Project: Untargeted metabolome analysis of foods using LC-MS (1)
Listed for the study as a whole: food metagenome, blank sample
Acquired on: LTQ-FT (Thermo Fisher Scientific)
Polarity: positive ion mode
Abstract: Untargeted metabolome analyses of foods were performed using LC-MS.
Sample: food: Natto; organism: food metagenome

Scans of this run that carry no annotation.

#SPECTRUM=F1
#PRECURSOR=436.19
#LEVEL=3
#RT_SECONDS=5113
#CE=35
Peak m/z | abundance
:--- | :---
159.309 | 1
192.752 | 3
198.074 | 1
282.444 | 3
313.033 | 2
323.693 | 3
393.216 | 100
418.385 | 7
//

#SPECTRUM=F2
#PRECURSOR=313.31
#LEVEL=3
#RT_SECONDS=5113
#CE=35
Peak m/z | abundance
:--- | :---
94.898 | 14
102.904 | 11
109.010 | 28
110.884 | 14
112.593 | 5
122.931 | 25
130.990 | 4
136.988 | 15
138.750 | 4
140.846 | 6
163.080 | 3
165.034 | 8
186.936 | 4
195.155 | 4
221.509 | 3
239.135 | 53
257.315 | 100
297.274 | 4
//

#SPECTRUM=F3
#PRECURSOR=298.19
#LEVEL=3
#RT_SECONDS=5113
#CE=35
Peak m/z | abundance
:--- | :---
133.579 | 4
184.964 | 3
210.829 | 2
223.343 | 10
252.324 | 100
270.877 | 11
280.376 | 5
//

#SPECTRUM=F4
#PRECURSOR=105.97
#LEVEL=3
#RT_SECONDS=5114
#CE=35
Peak m/z | abundance
:--- | :---
59.840 | 100
87.928 | 62
//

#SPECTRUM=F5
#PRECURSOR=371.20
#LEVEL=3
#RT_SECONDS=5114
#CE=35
Peak m/z | abundance
:--- | :---
129.955 | 4
206.131 | 2
224.115 | 3
240.213 | 11
241.254 | 33
258.182 | 2
259.271 | 3
325.773 | 15
342.542 | 21
343.244 | 100
353.339 | 34
//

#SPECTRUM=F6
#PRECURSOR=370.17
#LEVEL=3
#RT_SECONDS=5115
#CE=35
Peak m/z | abundance
:--- | :---
143.832 | 2
171.702 | 3
205.034 | 2
223.139 | 1
240.279 | 20
241.199 | 1
258.676 | 2
324.107 | 5
324.899 | 10
342.223 | 100
352.342 | 13
//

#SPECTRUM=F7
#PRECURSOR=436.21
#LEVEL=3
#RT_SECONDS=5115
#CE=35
Peak m/z | abundance
:--- | :---
151.928 | 2
201.205 | 1
282.327 | 10
345.384 | 3
393.115 | 100
418.328 | 10
//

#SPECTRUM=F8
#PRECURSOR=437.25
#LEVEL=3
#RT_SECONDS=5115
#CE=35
Peak m/z | abundance
:--- | :---
224.618 | 8
393.576 | 58
394.287 | 100
419.622 | 23
//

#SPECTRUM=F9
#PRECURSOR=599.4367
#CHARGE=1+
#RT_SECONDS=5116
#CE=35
Peak m/z | abundance
:--- | :---
384.310 | 8
393.838 | 1
398.201 | 4
401.351 | 4
402.377 | 3
412.328 | 100
426.246 | 24
429.265 | 7
443.357 | 1
468.520 | 1
580.742 | 3
581.458 | 5
582.466 | 1
589.193 | 2
590.639 | 1
//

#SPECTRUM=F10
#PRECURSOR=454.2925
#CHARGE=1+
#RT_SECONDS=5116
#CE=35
Peak m/z | abundance
:--- | :---
313.302 | 46
314.301 | 10
393.227 | 3
436.203 | 100
437.200 | 24
//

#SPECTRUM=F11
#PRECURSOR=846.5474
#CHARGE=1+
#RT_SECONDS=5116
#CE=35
Peak m/z | abundance
:--- | :---
512.420 | 12
520.403 | 17
534.134 | 15
553.428 | 14
644.258 | 15
690.582 | 12
701.513 | 12
715.774 | 10
728.799 | 16
772.516 | 22
796.599 | 14
799.586 | 73
800.336 | 37
808.294 | 32
810.596 | 34
827.651 | 47
828.653 | 100
829.312 | 13
//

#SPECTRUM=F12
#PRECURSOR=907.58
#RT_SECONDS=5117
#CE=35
Peak m/z | abundance
:--- | :---
313.287 | 14
384.439 | 3
436.257 | 26
454.213 | 100
565.282 | 2
567.514 | 2
578.392 | 6
580.429 | 2
761.334 | 4
785.222 | 3
816.725 | 6
817.439 | 4
836.417 | 2
846.564 | 2
860.621 | 4
887.872 | 2
889.330 | 5
890.058 | 6
//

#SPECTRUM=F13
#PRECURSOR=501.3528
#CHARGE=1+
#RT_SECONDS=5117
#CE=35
Peak m/z | abundance
:--- | :---
240.975 | 1
342.198 | 2
343.109 | 2
352.773 | 1
353.426 | 1
370.151 | 34
371.270 | 100
384.415 | 1
439.055 | 2
443.432 | 3
456.439 | 1
466.209 | 1
483.294 | 5
484.369 | 9
//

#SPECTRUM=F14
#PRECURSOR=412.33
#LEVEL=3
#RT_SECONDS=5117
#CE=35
Peak m/z | abundance
:--- | :---
241.357 | 1
286.734 | 1
287.445 | 1
313.296 | 9
384.283 | 100
//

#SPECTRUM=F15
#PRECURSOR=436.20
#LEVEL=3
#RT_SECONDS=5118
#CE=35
Peak m/z | abundance
:--- | :---
282.621 | 2
313.414 | 4
393.300 | 100
418.543 | 3
//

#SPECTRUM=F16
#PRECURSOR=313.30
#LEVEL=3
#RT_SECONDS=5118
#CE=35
Peak m/z | abundance
:--- | :---
94.865 | 42
103.071 | 11
108.913 | 45
111.271 | 5
125.132 | 8
126.785 | 3
128.953 | 8
135.190 | 7
139.032 | 18
153.492 | 8
155.208 | 4
157.061 | 9
165.114 | 15
187.042 | 4
191.132 | 7
239.054 | 100
257.186 | 64
295.251 | 8
//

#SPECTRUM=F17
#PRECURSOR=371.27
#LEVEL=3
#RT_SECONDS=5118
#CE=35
Peak m/z | abundance
:--- | :---
127.883 | 1
144.146 | 2
204.966 | 1
223.234 | 3
224.206 | 2
240.231 | 15
241.272 | 23
258.242 | 4
259.149 | 10
325.141 | 5
325.963 | 13
342.639 | 35
343.330 | 100
353.284 | 22
//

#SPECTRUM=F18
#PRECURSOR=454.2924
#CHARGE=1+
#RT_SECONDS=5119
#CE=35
Peak m/z | abundance
:--- | :---
313.319 | 41
314.313 | 13
393.198 | 4
394.241 | 1
436.196 | 100
437.204 | 31
//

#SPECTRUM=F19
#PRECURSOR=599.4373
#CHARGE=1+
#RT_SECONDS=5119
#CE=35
Peak m/z | abundance
:--- | :---
384.262 | 12
401.275 | 2
402.472 | 2
412.257 | 100
426.320 | 19
427.322 | 1
429.094 | 11
443.327 | 3
507.600 | 1
508.956 | 1
512.910 | 2
549.764 | 2
551.467 | 2
559.177 | 1
581.527 | 4
585.985 | 2
590.229 | 2
//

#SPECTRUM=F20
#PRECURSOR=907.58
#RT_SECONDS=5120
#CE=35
Peak m/z | abundance
:--- | :---
313.380 | 10
393.160 | 5
436.302 | 18
454.172 | 100
454.774 | 1
494.335 | 1
659.454 | 1
754.901 | 1
770.696 | 3
797.304 | 1
839.536 | 1
845.411 | 1
860.351 | 2
861.620 | 2
863.534 | 1
888.933 | 5
//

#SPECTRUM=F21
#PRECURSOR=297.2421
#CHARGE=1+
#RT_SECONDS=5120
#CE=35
Peak m/z | abundance
:--- | :---
112.953 | 1
137.032 | 1
151.063 | 2
165.127 | 3
169.070 | 1
179.153 | 3
182.997 | 2
195.010 | 2
197.151 | 3
209.080 | 3
213.100 | 3
219.197 | 1
223.184 | 3
227.063 | 3
239.188 | 1
243.154 | 9
261.213 | 16
279.185 | 100
//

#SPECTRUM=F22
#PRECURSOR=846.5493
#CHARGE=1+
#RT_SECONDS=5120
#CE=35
Peak m/z | abundance
:--- | :---
436.160 | 20
515.488 | 19
552.184 | 14
659.576 | 23
662.367 | 12
688.724 | 15
720.375 | 16
740.140 | 14
746.673 | 19
758.998 | 10
775.169 | 10
785.835 | 14
787.124 | 18
793.695 | 24
796.483 | 11
799.585 | 22
801.931 | 16
828.475 | 100
//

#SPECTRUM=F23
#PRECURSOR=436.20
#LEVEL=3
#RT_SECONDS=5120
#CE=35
Peak m/z | abundance
:--- | :---
282.399 | 7
313.334 | 2
393.171 | 100
418.365 | 10
//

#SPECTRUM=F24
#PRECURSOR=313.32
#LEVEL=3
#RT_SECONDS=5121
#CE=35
Peak m/z | abundance
:--- | :---
95.023 | 14
98.912 | 3
102.944 | 4
109.072 | 30
113.105 | 7
116.911 | 3
123.042 | 13
135.161 | 6
136.516 | 3
137.132 | 8
165.139 | 9
170.907 | 9
177.261 | 12
201.283 | 5
219.229 | 7
221.164 | 15
239.075 | 26
257.299 | 100
//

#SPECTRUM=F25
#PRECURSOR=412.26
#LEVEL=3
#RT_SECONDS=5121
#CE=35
Peak m/z | abundance
:--- | :---
313.237 | 8
384.287 | 100
//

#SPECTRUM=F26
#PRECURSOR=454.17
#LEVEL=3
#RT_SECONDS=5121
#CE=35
Peak m/z | abundance
:--- | :---
229.614 | 2
313.427 | 54
393.297 | 1
436.185 | 100
//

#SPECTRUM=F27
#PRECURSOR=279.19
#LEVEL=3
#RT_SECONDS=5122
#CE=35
Peak m/z | abundance
:--- | :---
108.922 | 11
121.098 | 8
135.059 | 8
149.157 | 9
151.077 | 12
161.178 | 10
164.959 | 8
172.957 | 7
179.115 | 13
191.079 | 10
195.109 | 14
209.121 | 18
223.205 | 16
233.284 | 7
235.188 | 12
237.196 | 7
243.308 | 47
261.205 | 100
//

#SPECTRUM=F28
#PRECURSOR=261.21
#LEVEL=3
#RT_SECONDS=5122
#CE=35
Peak m/z | abundance
:--- | :---
105.004 | 6
121.088 | 9
123.040 | 3
135.113 | 4
145.293 | 6
149.081 | 3
150.995 | 3
159.199 | 3
161.255 | 8
165.003 | 3
173.175 | 4
175.173 | 5
187.074 | 3
201.209 | 5
203.153 | 3
219.020 | 5
233.530 | 3
243.188 | 100
//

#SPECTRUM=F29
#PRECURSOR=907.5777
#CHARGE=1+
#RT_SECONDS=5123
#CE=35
Peak m/z | abundance
:--- | :---
282.229 | 1
313.374 | 15
436.243 | 17
454.194 | 100
846.254 | 2
889.211 | 2
//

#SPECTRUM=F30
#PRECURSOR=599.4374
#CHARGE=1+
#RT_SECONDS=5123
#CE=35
Peak m/z | abundance
:--- | :---
384.221 | 7
388.227 | 1
398.287 | 2
401.165 | 1
402.238 | 2
412.289 | 100
426.251 | 21
429.268 | 8
580.961 | 3
581.581 | 4
//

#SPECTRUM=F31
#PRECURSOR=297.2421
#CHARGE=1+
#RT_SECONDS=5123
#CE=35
Peak m/z | abundance
:--- | :---
95.008 | 1
112.914 | 1
137.045 | 2
151.060 | 3
165.006 | 3
169.027 | 2
179.066 | 2
183.082 | 2
195.071 | 2
197.099 | 2
209.172 | 5
212.920 | 2
223.126 | 4
226.954 | 5
239.151 | 1
243.269 | 9
261.185 | 14
279.203 | 100
//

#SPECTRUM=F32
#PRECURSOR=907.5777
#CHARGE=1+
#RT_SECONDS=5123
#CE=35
Peak m/z | abundance
:--- | :---
393.320 | 4
436.332 | 15
437.434 | 10
454.237 | 100
455.274 | 37
617.011 | 2
648.866 | 2
664.120 | 3
670.552 | 1
734.813 | 3
749.810 | 1
766.136 | 2
843.039 | 2
846.158 | 2
847.532 | 2
889.330 | 3
890.192 | 11
891.255 | 3
//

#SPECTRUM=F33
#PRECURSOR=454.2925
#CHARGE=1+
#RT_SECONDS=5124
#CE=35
Peak m/z | abundance
:--- | :---
313.270 | 10
314.313 | 39
315.310 | 25
394.044 | 2
395.146 | 2
437.171 | 100
438.230 | 75
//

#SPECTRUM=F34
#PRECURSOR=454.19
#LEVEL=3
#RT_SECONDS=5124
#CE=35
Peak m/z | abundance
:--- | :---
313.396 | 47
333.541 | 2
353.250 | 1
393.085 | 9
436.250 | 100
//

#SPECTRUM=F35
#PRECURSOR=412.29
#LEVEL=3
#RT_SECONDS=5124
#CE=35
Peak m/z | abundance
:--- | :---
286.931 | 2
313.049 | 7
313.782 | 1
384.303 | 100
//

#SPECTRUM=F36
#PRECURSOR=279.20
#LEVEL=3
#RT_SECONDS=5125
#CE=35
Peak m/z | abundance
:--- | :---
94.964 | 11
108.934 | 8
122.983 | 17
149.089 | 11
151.027 | 13
164.848 | 9
173.100 | 11
177.183 | 8
181.031 | 8
191.122 | 11
195.034 | 10
209.201 | 10
223.153 | 25
233.356 | 7
235.102 | 8
237.168 | 8
243.209 | 68
261.226 | 100
//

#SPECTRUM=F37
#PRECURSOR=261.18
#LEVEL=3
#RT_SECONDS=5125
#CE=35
Peak m/z | abundance
:--- | :---
109.335 | 4
121.190 | 3
135.130 | 2
145.102 | 4
147.119 | 3
151.360 | 2
159.164 | 4
160.999 | 2
162.949 | 2
173.402 | 4
178.823 | 4
187.188 | 4
193.420 | 2
201.376 | 3
215.230 | 8
217.172 | 8
233.224 | 4
243.250 | 100
//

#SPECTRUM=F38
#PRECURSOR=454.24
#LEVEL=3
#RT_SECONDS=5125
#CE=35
Peak m/z | abundance
:--- | :---
116.542 | 2
313.371 | 100
320.305 | 5
388.459 | 2
393.128 | 6
436.199 | 77
//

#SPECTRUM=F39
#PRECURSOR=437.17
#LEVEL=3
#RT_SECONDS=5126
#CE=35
Peak m/z | abundance
:--- | :---
241.345 | 2
283.447 | 4
340.394 | 2
393.142 | 15
394.270 | 100
//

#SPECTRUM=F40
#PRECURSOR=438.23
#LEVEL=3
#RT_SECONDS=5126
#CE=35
Peak m/z | abundance
:--- | :---
190.876 | 2
282.216 | 1
306.594 | 2
314.228 | 3
393.072 | 2
394.453 | 33
395.271 | 100
420.380 | 6
//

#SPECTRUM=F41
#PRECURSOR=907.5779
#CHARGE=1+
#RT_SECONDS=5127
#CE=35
Peak m/z | abundance
:--- | :---
314.291 | 6
436.243 | 18
437.302 | 7
454.212 | 100
455.322 | 91
538.470 | 4
579.673 | 3
600.460 | 3
646.428 | 4
664.246 | 6
762.693 | 4
773.162 | 3
803.117 | 3
818.757 | 3
838.719 | 5
846.923 | 8
862.744 | 4
890.344 | 20
//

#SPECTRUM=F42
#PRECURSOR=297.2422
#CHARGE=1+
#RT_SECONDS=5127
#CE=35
Peak m/z | abundance
:--- | :---
98.958 | 1
112.900 | 2
137.131 | 1
151.086 | 2
165.036 | 3
179.026 | 3
183.096 | 2
191.176 | 1
195.084 | 2
197.084 | 2
205.146 | 1
208.998 | 3
212.994 | 1
223.165 | 4
227.078 | 4
243.196 | 11
261.262 | 16
279.215 | 100
//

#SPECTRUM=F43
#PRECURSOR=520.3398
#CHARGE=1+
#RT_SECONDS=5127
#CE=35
Peak m/z | abundance
:--- | :---
183.997 | 65
502.414 | 100
//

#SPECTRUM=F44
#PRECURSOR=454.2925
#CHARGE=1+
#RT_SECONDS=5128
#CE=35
Peak m/z | abundance
:--- | :---
244.222 | 1
313.317 | 12
315.362 | 32
394.378 | 3
395.285 | 4
436.105 | 5
437.217 | 40
438.227 | 100
//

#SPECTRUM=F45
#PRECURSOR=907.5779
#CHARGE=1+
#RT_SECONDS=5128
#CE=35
Peak m/z | abundance
:--- | :---
315.376 | 9
416.030 | 3
436.334 | 13
437.267 | 14
438.263 | 14
454.151 | 69
455.241 | 100
456.363 | 42
603.689 | 2
689.643 | 3
694.762 | 3
762.383 | 3
821.658 | 5
843.792 | 7
845.829 | 5
875.407 | 10
891.290 | 17
892.103 | 3
//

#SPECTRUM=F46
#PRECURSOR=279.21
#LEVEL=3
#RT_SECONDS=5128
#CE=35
Peak m/z | abundance
:--- | :---
94.977 | 7
123.011 | 8
147.176 | 6
149.085 | 8
151.009 | 6
165.153 | 11
169.025 | 5
177.147 | 6
179.096 | 8
180.981 | 6
191.246 | 6
195.017 | 13
205.091 | 8
209.214 | 17
223.202 | 11
233.329 | 8
243.251 | 35
261.292 | 100
//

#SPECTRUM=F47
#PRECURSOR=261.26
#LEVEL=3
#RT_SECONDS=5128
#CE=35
Peak m/z | abundance
:--- | :---
107.077 | 2
111.063 | 3
121.031 | 1
130.879 | 1
133.025 | 5
135.214 | 5
137.258 | 1
149.131 | 6
159.244 | 4
161.061 | 5
163.103 | 1
177.287 | 1
187.134 | 9
189.177 | 1
191.163 | 1
201.094 | 4
215.328 | 3
243.272 | 100
//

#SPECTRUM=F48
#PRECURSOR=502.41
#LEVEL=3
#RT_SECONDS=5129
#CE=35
Peak m/z | abundance
:--- | :---
181.052 | 2
263.251 | 2
319.393 | 1
443.327 | 100
//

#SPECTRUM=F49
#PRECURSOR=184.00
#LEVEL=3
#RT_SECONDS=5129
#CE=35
Peak m/z | abundance
:--- | :---
70.962 | 9
85.928 | 100
124.928 | 51
165.982 | 7
//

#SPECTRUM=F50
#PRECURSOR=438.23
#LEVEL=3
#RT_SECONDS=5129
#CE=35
Peak m/z | abundance
:--- | :---
251.902 | 4
282.804 | 2
283.441 | 3
284.316 | 5
313.157 | 2
315.302 | 5
393.135 | 2
394.379 | 37
395.296 | 100
420.526 | 8
//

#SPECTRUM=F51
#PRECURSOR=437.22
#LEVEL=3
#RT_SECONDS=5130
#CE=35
Peak m/z | abundance
:--- | :---
282.405 | 4
283.134 | 3
342.630 | 5
357.738 | 7
366.090 | 3
392.988 | 2
394.102 | 100
//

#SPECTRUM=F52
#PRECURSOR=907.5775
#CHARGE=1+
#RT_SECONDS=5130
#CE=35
Peak m/z | abundance
:--- | :---
313.281 | 13
393.117 | 3
436.188 | 21
437.323 | 11
454.211 | 100
455.243 | 38
666.409 | 1
688.643 | 1
700.524 | 1
736.158 | 2
787.842 | 1
792.562 | 1
808.475 | 1
828.104 | 2
846.285 | 1
889.605 | 1
890.490 | 5
//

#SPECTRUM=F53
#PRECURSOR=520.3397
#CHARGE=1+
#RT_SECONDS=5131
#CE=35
Peak m/z | abundance
:--- | :---
184.062 | 72
502.417 | 100
//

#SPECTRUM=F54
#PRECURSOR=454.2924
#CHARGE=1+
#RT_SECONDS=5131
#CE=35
Peak m/z | abundance
:--- | :---
244.179 | 1
313.324 | 11
314.311 | 13
315.352 | 30
394.423 | 2
395.259 | 5
436.283 | 6
437.333 | 15
438.230 | 100
//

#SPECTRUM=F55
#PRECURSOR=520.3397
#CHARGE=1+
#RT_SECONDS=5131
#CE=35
Peak m/z | abundance
:--- | :---
184.014 | 67
185.107 | 5
502.466 | 100
503.509 | 37
//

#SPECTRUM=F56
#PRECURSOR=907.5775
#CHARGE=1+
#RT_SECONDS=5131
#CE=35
Peak m/z | abundance
:--- | :---
314.217 | 6
315.232 | 10
393.384 | 8
436.997 | 15
438.123 | 7
454.443 | 100
455.336 | 64
456.295 | 40
759.904 | 6
765.477 | 4
787.014 | 8
788.187 | 6
843.318 | 8
850.196 | 4
862.542 | 5
875.280 | 11
884.239 | 9
891.533 | 35
//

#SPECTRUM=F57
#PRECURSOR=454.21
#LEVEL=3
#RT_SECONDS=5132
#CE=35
Peak m/z | abundance
:--- | :---
282.331 | 8
313.409 | 98
436.346 | 100
//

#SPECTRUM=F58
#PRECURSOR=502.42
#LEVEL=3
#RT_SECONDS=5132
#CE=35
Peak m/z | abundance
:--- | :---
163.029 | 1
177.134 | 1
263.464 | 2
307.182 | 2
443.295 | 100
//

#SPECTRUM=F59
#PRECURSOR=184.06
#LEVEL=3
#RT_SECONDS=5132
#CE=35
Peak m/z | abundance
:--- | :---
59.910 | 11
85.977 | 100
103.925 | 2
124.982 | 57
166.078 | 14
//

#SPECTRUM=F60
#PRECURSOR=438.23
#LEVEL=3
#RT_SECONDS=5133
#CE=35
Peak m/z | abundance
:--- | :---
179.199 | 12
282.361 | 6
283.937 | 14
284.685 | 1
340.623 | 4
393.533 | 7
394.680 | 67
395.325 | 100
419.140 | 2
420.509 | 7
//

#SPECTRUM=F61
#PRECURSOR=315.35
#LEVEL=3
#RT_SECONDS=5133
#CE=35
Peak m/z | abundance
:--- | :---
94.277 | 4
96.803 | 10
98.557 | 4
103.110 | 9
104.011 | 5
109.215 | 21
109.981 | 18
131.070 | 4
138.962 | 7
147.076 | 2
152.192 | 3
166.222 | 4
219.249 | 5
222.575 | 21
240.972 | 38
257.306 | 13
258.287 | 4
259.298 | 100
//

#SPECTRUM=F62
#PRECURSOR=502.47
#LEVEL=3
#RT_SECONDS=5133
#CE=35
Peak m/z | abundance
:--- | :---
162.953 | 2
163.966 | 1
181.039 | 2
307.616 | 3
443.289 | 100
444.342 | 28
//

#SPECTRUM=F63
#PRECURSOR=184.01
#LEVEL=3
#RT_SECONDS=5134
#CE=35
Peak m/z | abundance
:--- | :---
59.895 | 9
70.813 | 1
79.613 | 2
85.944 | 100
97.927 | 1
104.064 | 2
125.028 | 54
166.143 | 4
//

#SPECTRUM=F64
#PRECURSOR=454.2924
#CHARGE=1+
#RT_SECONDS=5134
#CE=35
Peak m/z | abundance
:--- | :---
313.351 | 38
393.273 | 4
436.197 | 100
//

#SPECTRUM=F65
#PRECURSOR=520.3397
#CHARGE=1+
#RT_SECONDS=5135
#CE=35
Peak m/z | abundance
:--- | :---
184.043 | 77
502.413 | 100
//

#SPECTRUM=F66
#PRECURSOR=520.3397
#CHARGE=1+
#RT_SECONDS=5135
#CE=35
Peak m/z | abundance
:--- | :---
183.980 | 68
184.995 | 6
502.449 | 100
503.432 | 48
//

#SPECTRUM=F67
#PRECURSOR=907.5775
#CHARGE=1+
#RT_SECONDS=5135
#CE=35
Peak m/z | abundance
:--- | :---
282.208 | 4
313.170 | 4
314.363 | 19
315.387 | 9
435.905 | 12
436.719 | 6
437.516 | 6
446.157 | 5
454.256 | 80
455.251 | 100
456.336 | 50
608.582 | 7
848.144 | 5
850.879 | 4
857.724 | 4
877.722 | 4
891.406 | 5
892.747 | 9
//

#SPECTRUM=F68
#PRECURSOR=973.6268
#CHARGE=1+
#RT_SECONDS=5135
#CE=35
Peak m/z | abundance
:--- | :---
314.840 | 15
505.490 | 73
572.457 | 23
597.538 | 32
661.018 | 16
761.510 | 46
789.719 | 21
850.238 | 36
851.247 | 52
881.997 | 61
912.722 | 99
925.859 | 100
927.698 | 25
937.536 | 31
943.651 | 36
955.820 | 59
956.491 | 70
959.218 | 95
//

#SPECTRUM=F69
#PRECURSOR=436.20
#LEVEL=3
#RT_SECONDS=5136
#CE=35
Peak m/z | abundance
:--- | :---
282.376 | 8
313.314 | 1
392.635 | 4
393.298 | 100
418.420 | 6
//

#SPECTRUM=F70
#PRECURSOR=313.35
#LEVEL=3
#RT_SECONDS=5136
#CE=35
Peak m/z | abundance
:--- | :---
95.065 | 48
96.911 | 4
103.017 | 8
109.001 | 39
111.108 | 12
122.797 | 40
130.943 | 5
136.901 | 18
143.281 | 5
151.199 | 13
165.185 | 10
172.886 | 7
215.161 | 7
219.398 | 11
221.254 | 12
237.424 | 5
239.051 | 82
257.203 | 100
//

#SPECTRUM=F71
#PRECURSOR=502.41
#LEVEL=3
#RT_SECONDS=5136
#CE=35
Peak m/z | abundance
:--- | :---
149.061 | 1
163.085 | 3
263.204 | 1
307.343 | 4
443.318 | 100
//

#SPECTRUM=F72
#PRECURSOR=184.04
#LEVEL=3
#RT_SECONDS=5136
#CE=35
Peak m/z | abundance
:--- | :---
59.900 | 8
86.016 | 100
104.303 | 1
124.952 | 41
166.204 | 13
//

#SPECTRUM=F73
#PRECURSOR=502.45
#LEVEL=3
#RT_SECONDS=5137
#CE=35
Peak m/z | abundance
:--- | :---
162.950 | 2
180.941 | 2
307.396 | 2
443.320 | 100
444.369 | 15
//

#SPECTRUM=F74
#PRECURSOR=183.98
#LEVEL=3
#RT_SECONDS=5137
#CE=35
Peak m/z | abundance
:--- | :---
59.868 | 6
70.951 | 1
85.992 | 100
103.901 | 4
124.981 | 38
165.987 | 5
//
